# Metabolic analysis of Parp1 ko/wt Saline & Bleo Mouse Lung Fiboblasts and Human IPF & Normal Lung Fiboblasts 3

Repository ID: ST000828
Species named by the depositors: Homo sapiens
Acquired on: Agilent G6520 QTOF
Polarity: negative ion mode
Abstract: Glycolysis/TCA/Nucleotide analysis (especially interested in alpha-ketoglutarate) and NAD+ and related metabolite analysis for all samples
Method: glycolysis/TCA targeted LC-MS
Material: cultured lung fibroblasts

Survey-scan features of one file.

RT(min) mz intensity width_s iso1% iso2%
2.67 115.075 1.7e3 98 - -
2.67 211.132 1.6e3 25 - -
2.67 1046.004 1.4e3 15 - -
2.67 241.217 1.3e3 11 - -
2.67 884.008 1.1e3 25 - -
2.67 897.019 1.1e3 30 - -
2.67 351.207 1.0e3 11 - -
2.67 469.943 9.4e2 16 - -
2.67 236.175 7.3e2 10 - -
2.68 556.319 1.5e3 12 32 -
2.68 693.971 1.5e3 37 - -
2.68 758.576 1.2e3 7 - -
2.68 558.328 1.2e3 14 - -
2.68 1007.999 1.2e3 51 34 -
2.68 212.079 7.9e2 8 - -
2.68 994.028 7.2e2 76 - -
2.68 379.233 6.4e2 6 - -
2.68 602.340 6.3e2 10 - -
2.70 778.573 1.9e3 18 53 -
2.70 582.369 1.8e3 8 36 -
2.70 826.590 1.7e3 8 - -
2.70 816.571 1.4e3 8 - -
2.70 759.576 1.2e3 6 - -
2.70 552.337 1.2e3 9 - -
2.70 351.201 1.1e3 6 - -
2.70 868.604 1.0e3 8 - -
2.70 603.957 9.9e2 37 - -
2.70 850.597 9.8e2 12 50 -
2.70 802.561 9.7e2 9 - -
2.70 854.607 7.7e2 10 - -
2.70 347.008 7.6e2 18 - -
2.70 152.044 7.3e2 13 - -
2.70 841.578 7.1e2 8 - -
2.70 346.232 6.9e2 10 - -
2.72 125.036 1.5e3 8 - -
2.72 377.154 1.0e3 11 - -
2.72 828.985 9.0e2 35 - -
2.72 528.290 8.0e2 10 - -
2.72 471.179 7.2e2 11 - -
2.72 564.366 6.7e2 9 - -
2.72 854.627 5.9e2 13 - -
2.73 473.213 1.1e3 8 - -
2.73 199.166 9.4e2 39 - -
2.73 305.111 8.9e2 4 - -
2.73 242.089 8.3e2 11 - -
2.73 830.604 5.8e2 7 - -
2.75 150.000 1.6e3 7 - -
2.75 183.071 1.4e3 5 - -
2.75 356.103 1.3e3 9 - -
2.75 143.037 8.0e2 24 - -
2.77 396.154 1.5e3 4 - -
2.77 176.989 1.2e3 29 - -
2.77 770.544 6.2e2 14 - -
2.80 788.518 1.7e3 6 55 -
2.80 760.523 8.9e2 13 - -
2.80 117.033 8.3e2 14 - -
2.80 92.927 5.8e2 38 - -
2.82 1036.064 6.1e2 62 - -
2.83 303.232 9.0e2 28 - -
2.83 744.536 8.6e2 5 - -
2.83 223.072 7.1e2 13 - -
2.85 125.032 7.8e2 8 - -
2.85 116.072 6.1e2 8 - -
2.87 172.957 1.5e3 33 - -
2.87 763.519 1.4e3 7 - -
2.87 603.964 8.2e2 8 - -
2.87 272.101 7.3e2 9 - -
2.87 708.494 6.2e2 7 - -
2.87 699.520 6.1e2 23 - -
2.88 714.507 1.4e3 14 46 -
2.88 744.551 1.1e3 18 - -
2.88 536.504 5.9e2 19 - -
2.88 131.035 5.8e2 9 - -
2.90 716.521 1.7e3 22 40 -
2.90 700.528 1.0e3 23 - -
2.90 287.093 9.6e2 14 - -
2.90 413.243 9.0e2 23 - -
2.90 702.535 6.3e2 24 - -
2.92 257.076 8.9e2 8 - -
2.92 674.509 8.2e2 16 - -
2.92 701.524 7.8e2 18 - -
2.92 269.080 7.6e2 7 - -
2.92 112.050 6.8e2 34 - -
2.93 698.517 7.4e2 10 - -
2.93 501.190 7.1e2 26 - -
2.95 688.501 7.7e2 15 - -
2.95 177.040 6.8e2 13 - -
2.95 225.078 6.7e2 8 - -
2.97 151.054 1.8e3 11 - -
2.97 340.991 7.6e2 24 - -
2.97 171.055 6.3e2 12 - -
2.97 597.534 6.0e2 16 - -
3.00 419.114 1.4e3 44 - -
3.00 421.134 9.2e2 26 - -
3.03 586.497 1.4e3 13 - -
3.03 95.013 6.6e2 20 - -
3.03 380.986 5.9e2 20 - -
3.03 287.100 5.8e2 8 - -
3.05 531.200 8.3e2 16 - -
3.05 588.491 8.3e2 19 - -
